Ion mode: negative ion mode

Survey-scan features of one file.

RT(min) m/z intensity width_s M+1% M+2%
12.35 339.213 6.1e0 5 - -
12.36 173.880 1.4e1 3 - -
12.36 685.468 1.0e1 3 - -
12.36 178.977 8.1e0 3 - -
12.40 174.871 1.9e1 7 - -
12.40 183.864 1.0e1 3 - -
12.40 167.872 6.1e0 4 - -
12.41 136.896 1.5e1 7 - -
12.41 134.989 8.1e0 6 - -
12.42 144.924 3.6e1 7 - -
12.42 126.934 8.1e0 8 - -
12.43 112.990 1.4e1 8 - -
12.43 273.799 8.5e0 6 - -
12.44 146.940 1.9e1 5 - -
12.45 216.861 1.9e1 6 - -
12.45 312.182 9.1e0 3 - -
12.45 218.870 9.1e0 12 - -
12.46 117.931 5.1e1 34 - -
12.46 127.932 8.1e0 4 - -
12.49 125.932 4.3e1 127 - -
12.49 101.938 1.8e1 5 - -
12.49 272.793 1.7e1 8 - -
12.49 985.562 9.1e0 4 - -
12.50 162.983 1.7e1 4 - -
12.50 128.934 1.1e1 4 - -
12.50 173.933 6.1e0 4 - -
12.51 172.868 2.2e1 3 - -
12.52 144.929 3.2e1 4 - -
12.52 114.937 2.9e1 8 - -
12.52 146.944 1.8e1 6 - -
12.52 102.949 3.5e1 14 - -
12.52 175.870 9.1e0 4 - -
12.53 183.015 1.0e1 3 - -
12.53 118.995 8.7e0 6 - -
12.55 103.926 1.7e1 5 - -
12.57 200.862 2.1e1 7 - -
12.57 313.102 9.1e0 4 - -
12.57 188.862 7.0e0 5 - -
12.59 686.492 7.1e0 4 - -
12.60 125.875 7.1e0 3 - -
12.61 144.926 3.5e1 6 - -
12.61 103.918 1.0e1 5 - -
12.61 135.905 7.1e0 7 - -
12.63 114.936 2.3e1 5 - -
12.63 174.870 1.7e1 7 - -
12.63 127.933 7.1e0 3 - -
12.65 199.856 2.8e1 19 - -
12.65 112.988 1.6e1 5 - -
12.66 103.924 1.0e1 4 - -
12.66 113.934 7.1e0 6 - -
12.66 178.977 7.1e0 5 - -
12.67 445.240 6.1e1 21 - -
12.68 162.993 1.2e1 6 - -
12.68 129.937 8.1e0 6 - -
12.69 216.866 1.7e1 5 - -
12.70 118.927 1.2e1 5 - -
12.70 189.858 9.1e0 4 - -
12.71 127.941 7.6e0 4 - -
12.71 109.944 6.1e0 3 - -
12.73 145.934 1.4e1 5 - -
12.74 446.240 1.1e1 7 - -
12.75 311.173 4.6e1 19 - -
12.75 486.290 1.3e1 5 - -
12.75 451.359 1.1e1 5 - -
12.75 134.990 7.3e0 6 - -
12.76 943.490 2.2e1 8 - -
12.76 206.975 1.3e1 7 - -
12.77 173.876 1.5e1 10 - -
12.77 162.984 1.1e1 11 - -
12.77 136.891 8.1e0 7 - -
12.79 114.940 2.3e1 7 - -
12.79 199.855 2.3e1 8 - -
12.80 753.408 5.0e1 8 - -
12.80 137.012 2.7e1 12 - -
12.80 272.795 2.3e1 6 - -
12.80 118.930 2.1e1 7 - -
12.81 206.980 1.2e1 5 - -
12.81 681.358 6.1e0 3 - -
12.82 485.280 4.2e1 4 - -
12.82 101.936 1.9e1 14 - -
12.83 145.931 1.2e1 6 - -
12.84 190.925 1.1e1 5 - -
12.85 102.947 2.0e1 5 - -
12.85 174.870 2.0e1 6 - -
12.85 134.898 3.6e1 18 - -
12.85 102.951 2.8e1 13 - -
12.88 206.975 1.4e1 3 - -
12.88 189.863 8.1e0 5 - -
12.90 142.942 7.0e0 7 - -
12.90 199.859 3.1e1 6 - -
12.90 709.499 3.0e1 4 - -
12.90 172.869 1.6e1 9 - -
12.91 145.934 1.4e1 4 - -
12.93 114.939 2.1e1 22 - -
12.93 944.498 1.9e1 7 - -
12.93 103.922 1.2e1 3 - -
12.94 311.175 4.7e1 5 - -
12.94 137.013 2.8e1 5 - -
12.94 299.263 2.2e1 4 - -
12.95 102.949 2.4e1 11 - -
12.95 799.606 1.4e1 7 - -
12.95 685.361 7.1e0 8 - -
12.95 178.985 6.6e0 6 - -
12.96 144.925 4.1e1 16 - -
12.96 445.239 2.3e1 8 - -
12.96 429.810 1.0e1 4 - -
12.97 697.506 1.0e1 4 - -
12.97 287.783 7.1e0 5 - -
12.98 707.415 2.1e1 5 - -
12.99 199.854 3.5e1 6 - -
12.99 445.244 2.3e1 6 - -
12.99 101.936 2.2e1 3 - -
13.01 279.173 1.2e1 4 - -
13.01 709.481 3.2e1 6 - -
13.01 309.181 1.8e1 13 - -
13.02 200.869 1.9e1 5 - -
13.02 112.992 1.7e1 8 - -
13.03 753.416 6.9e1 12 - -
13.03 206.974 1.4e1 8 - -
13.04 754.431 2.8e1 5 - -
13.05 128.936 1.0e1 5 - -
13.07 709.491 3.3e1 3 - -
13.07 101.941 1.8e1 3 - -
13.07 263.168 1.6e1 4 - -
13.07 311.178 3.9e1 8 - -
13.07 136.894 1.8e1 6 - -
13.08 114.936 1.8e1 4 - -
13.12 189.854 1.0e1 5 - -
13.12 128.934 8.1e0 5 - -
13.12 309.174 1.7e1 4 - -
13.12 145.929 1.3e1 4 - -
13.12 113.927 1.1e1 3 - -
13.13 173.881 1.3e1 4 - -
13.14 685.493 1.1e1 6 - -
13.15 146.945 1.1e1 6 - -
13.15 684.501 1.0e1 5 - -
13.16 216.861 2.4e1 10 - -
13.16 113.930 1.2e1 3 - -
13.17 710.489 2.0e1 14 - -
13.17 518.962 1.2e1 6 - -
13.17 178.985 9.1e0 5 - -
13.18 311.172 3.5e1 3 - -
13.18 925.232 6.8e0 7 - -
13.18 263.168 2.5e1 3 - -
13.18 114.934 1.6e1 4 - -
13.20 144.928 3.7e1 6 - -
13.21 709.487 3.7e1 5 - -
13.21 134.899 2.8e1 13 - -
13.21 102.949 2.5e1 8 - -
13.21 174.871 1.9e1 5 - -
13.21 162.986 1.2e1 7 - -
13.21 187.854 9.1e0 4 - -
13.21 637.153 9.1e0 4 - -
13.22 481.255 1.4e1 3 - -
13.22 128.930 1.0e1 12 - -
13.23 127.933 1.2e1 5 - -
13.23 272.791 1.3e1 4 - -
13.23 109.942 8.1e0 4 - -
13.24 476.192 7.1e0 4 - -
13.25 173.874 9.0e0 4 - -
13.28 137.010 2.3e1 18 - -
13.28 754.427 1.4e1 3 - -
13.28 201.861 9.1e0 6 - -
13.28 487.303 7.1e0 4 - -
13.28 112.987 1.4e1 8 - -
13.30 709.495 3.9e1 8 - -
13.30 162.987 9.1e0 4 - -
13.31 113.932 1.4e1 4 - -
13.32 174.871 2.7e1 11 - -
13.33 272.795 2.4e1 7 - -
13.34 134.896 2.1e1 4 - -
13.34 518.969 1.6e1 7 - -
13.34 137.015 2.5e1 10 - -
13.34 270.867 6.1e0 6 - -
13.35 486.291 3.1e1 9 - -
13.35 833.517 1.3e1 6 - -
13.36 200.865 2.3e1 7 - -
13.38 145.935 1.4e1 3 - -
13.39 102.948 2.1e1 11 - -
13.39 118.997 8.7e0 5 - -
13.39 800.574 1.1e1 8 - -
13.41 709.486 4.5e1 16 - -
13.41 199.858 3.8e1 26 - -
13.41 754.428 1.4e1 10 - -
13.41 206.980 1.1e1 5 - -
13.41 686.486 1.0e1 5 - -
13.41 183.016 1.0e1 9 - -
13.41 184.872 9.2e0 5 - -
13.44 823.520 1.6e1 4 - -
13.44 171.876 1.3e1 4 - -
13.45 183.864 8.1e0 5 - -
13.45 321.220 1.1e1 6 - -
13.45 834.453 6.1e0 4 - -
13.46 272.793 1.5e1 9 - -
13.46 136.894 1.3e1 8 - -
13.46 653.277 1.1e1 4 - -
13.46 755.418 1.1e1 3 - -
13.48 114.939 2.8e1 10 - -
13.48 451.338 1.8e1 10 - -
13.48 325.186 1.4e1 5 - -
13.49 637.272 1.4e1 3 - -
13.50 118.932 1.7e1 12 - -
13.50 113.931 1.3e1 8 - -
13.50 311.181 2.0e1 6 - -
13.50 112.990 2.0e1 16 - -
13.51 134.899 2.1e1 5 - -
13.51 465.346 1.4e1 5 - -
13.51 127.935 1.3e1 7 - -
13.51 299.269 7.1e0 5 - -
13.52 142.943 1.2e1 4 - -
13.52 325.198 9.9e0 5 - -
13.52 126.932 9.1e0 2 - -
13.53 117.931 5.2e1 62 - -
13.53 200.861 2.5e1 14 - -
13.54 799.600 2.0e1 5 - -
13.55 833.526 1.7e1 4 - -
13.55 184.865 1.2e1 4 - -
13.55 653.256 1.0e1 4 - -
13.56 710.492 2.0e1 9 - -
13.56 136.899 1.2e1 9 - -
13.56 176.865 1.4e1 10 - -
13.57 137.012 2.9e1 23 - -
13.57 183.013 9.1e0 4 - -
13.57 126.937 8.1e0 5 - -
13.57 929.510 6.1e0 4 - -
13.58 486.292 3.6e1 6 - -
13.58 113.934 1.5e1 6 - -
13.58 274.795 8.7e0 3 - -
13.58 103.923 6.1e0 6 - -
13.60 102.946 2.5e1 3 - -
13.61 206.983 1.1e1 5 - -
13.61 162.986 1.0e1 7 - -
13.61 637.155 1.0e1 7 - -
13.61 183.861 8.1e0 8 - -
13.62 321.227 1.7e1 7 - -
13.63 531.135 7.1e0 5 - -
13.65 928.511 3.4e1 14 - -
13.65 197.864 1.0e1 4 - -
13.66 145.938 8.2e0 4 - -
13.67 216.859 2.5e1 24 - -
13.67 172.867 1.7e1 13 - -
13.67 118.934 1.7e1 3 - -
13.67 270.869 1.0e1 4 - -
13.69 692.412 1.1e1 5 - -
13.70 368.979 7.1e0 6 - -
13.71 710.480 2.6e1 6 - -
13.71 686.487 1.2e1 6 - -
13.72 881.511 1.9e1 4 - -
13.72 183.021 9.1e0 4 - -
13.72 927.507 6.5e1 17 - -
13.73 145.933 1.2e1 7 - -
13.74 118.937 2.1e1 7 - -
13.74 129.930 8.2e0 5 - -
13.75 101.934 2.6e1 6 - -
13.75 800.590 2.1e1 4 - -
13.75 113.927 1.3e1 7 - -
13.75 102.934 1.3e1 4 - -
13.75 136.892 1.2e1 4 - -
13.76 799.601 2.6e1 5 - -
13.76 290.798 9.9e0 3 - -
13.77 555.295 1.3e1 4 - -
13.78 713.204 1.3e1 4 - -
13.79 272.799 1.5e1 7 - -
13.79 127.941 7.0e0 3 - -
13.80 683.479 2.3e1 6 - -
13.80 451.332 2.2e1 4 - -
13.80 176.865 9.1e0 5 - -
13.81 739.438 2.4e1 7 - -
13.82 709.482 5.6e1 2 - -
13.83 101.930 1.6e1 7 - -
13.83 126.935 7.0e0 7 - -
13.83 691.415 3.7e1 3 - -
13.83 686.496 8.1e0 4 - -
13.84 263.165 8.1e0 4 - -
13.84 926.253 7.1e0 5 - -
13.85 112.986 1.6e1 7 - -
13.85 169.879 1.1e1 6 - -
13.86 800.601 1.9e1 4 - -
13.88 145.927 1.2e1 6 - -
13.88 206.975 9.6e0 5 - -
13.89 199.856 4.1e1 16 - -
13.89 644.639 7.1e0 4 - -
13.90 709.487 6.1e1 7 - -
13.90 641.390 1.2e1 3 - -
13.91 174.867 2.7e1 12 - -
13.91 819.495 7.0e0 4 - -
13.92 486.296 2.1e1 4 - -
13.92 669.510 6.4e0 6 - -
13.93 118.932 2.0e1 4 - -
13.93 146.939 1.3e1 7 - -
13.94 800.601 2.4e1 5 - -
13.94 197.859 9.1e0 4 - -
13.94 285.804 7.1e0 4 - -
13.94 759.487 6.7e0 4 - -
13.94 102.938 2.1e1 4 - -
13.94 173.877 9.1e0 8 - -
13.95 713.180 1.7e1 7 - -
13.95 983.543 8.1e0 4 - -
13.96 710.491 2.6e1 7 - -
13.96 325.177 1.5e1 5 - -
13.96 476.199 7.1e0 4 - -
13.97 737.424 5.0e1 4 - -
13.97 325.189 1.8e1 5 - -
13.97 321.223 1.1e1 7 - -
13.99 697.511 1.9e1 4 - -
14.00 144.925 4.9e1 9 - -
14.00 486.286 2.0e1 5 - -
14.00 834.539 8.6e0 5 - -
14.01 775.497 9.1e0 5 - -
14.04 782.448 3.2e1 5 - -
14.05 101.936 2.2e1 13 - -
14.05 465.342 2.0e1 4 - -
14.05 136.892 1.0e1 2 - -
14.05 824.522 9.1e0 4 - -
14.05 641.396 1.5e1 6 - -
14.06 125.932 4.7e1 15 - -
14.06 169.880 8.2e0 4 - -
14.07 737.423 5.1e1 4 - -
14.07 199.853 5.0e1 12 - -
14.08 781.434 6.6e1 4 - -
14.08 172.868 1.3e1 14 - -
14.12 114.938 3.5e1 11 - -
14.12 755.461 1.0e1 3 - -
14.13 709.490 5.3e1 4 - -
14.13 833.524 1.5e1 4 - -
14.14 200.862 3.8e1 18 - -
14.14 697.495 2.1e1 7 - -
14.14 118.931 2.0e1 8 - -
14.15 272.794 1.9e1 9 - -
14.16 216.862 2.4e1 8 - -
14.16 486.285 1.8e1 4 - -
14.16 176.861 1.3e1 4 - -
14.17 117.931 5.5e1 29 - -
14.17 983.581 2.4e1 3 73 -
14.17 142.949 1.2e1 5 - -
14.18 113.929 2.1e1 13 - -
14.18 685.479 1.9e1 5 - -
14.19 216.856 2.3e1 8 - -
14.19 794.506 1.9e1 9 - -
14.19 145.932 1.3e1 4 - -
14.20 800.593 2.6e1 6 - -
14.20 102.944 2.3e1 5 - -
14.20 713.199 1.4e1 6 - -
14.20 834.489 1.2e1 5 - -
14.21 144.929 3.9e1 4 - -
14.21 824.506 2.0e1 4 - -
14.22 183.865 8.1e0 6 - -
14.22 793.481 4.4e1 9 - -
14.22 112.988 2.3e1 11 - -
14.22 137.011 2.1e1 8 - -
14.23 199.857 4.2e1 8 - -
14.23 118.930 2.9e1 2 - -
14.24 799.593 4.5e1 4 - -
14.24 983.551 2.6e1 3 - -
14.24 189.860 1.2e1 4 - -
14.25 447.257 5.2e1 18 - -
14.25 176.867 1.2e1 4 - -
14.26 134.898 3.1e1 40 - -
14.27 172.871 1.5e1 7 - -
14.27 1013.586 3.0e1 5 - -
14.27 102.941 2.3e1 4 - -
14.27 145.928 1.2e1 6 - -
14.28 967.577 3.2e1 4 - -
14.29 173.877 7.1e0 8 - -
14.30 447.264 4.2e1 4 - -
14.30 174.869 3.1e1 24 - -
14.30 437.335 1.7e1 3 - -
14.30 452.351 1.6e1 7 - -
14.30 921.518 1.4e1 4 - -
14.31 695.421 3.5e1 10 - -
14.31 146.936 1.2e1 4 - -
14.32 825.515 1.1e1 4 - -
14.33 777.480 6.7e1 12 46 -
14.33 144.926 5.5e1 14 - -
14.33 823.487 5.2e1 12 - -
14.33 710.479 2.7e1 5 - -
14.34 800.591 2.9e1 5 - -
14.35 101.934 2.5e1 9 - -
14.35 274.795 1.6e1 2 - -
14.35 300.885 8.1e0 4 - -
14.36 696.408 1.9e1 4 - -
14.36 1014.592 1.7e1 6 - -
14.36 922.495 1.2e1 5 - -
14.37 102.949 1.2e1 5 - -
14.38 190.858 9.1e0 4 - -
14.38 709.488 6.4e1 11 64 -
14.38 479.358 9.6e0 5 - -
14.39 683.485 2.4e1 3 - -
14.40 485.293 3.9e1 5 - -
14.41 101.938 2.9e1 4 - -
14.41 114.935 2.6e1 4 - -
14.41 113.932 2.0e1 11 - -
14.41 486.284 1.6e1 4 - -
14.41 172.867 1.4e1 3 - -
14.42 274.794 1.5e1 4 - -
14.43 353.213 2.0e1 7 - -
14.43 129.940 8.1e0 6 - -
14.44 683.472 2.5e1 3 - -
14.44 173.936 9.1e0 5 - -
14.44 145.928 1.2e1 9 - -
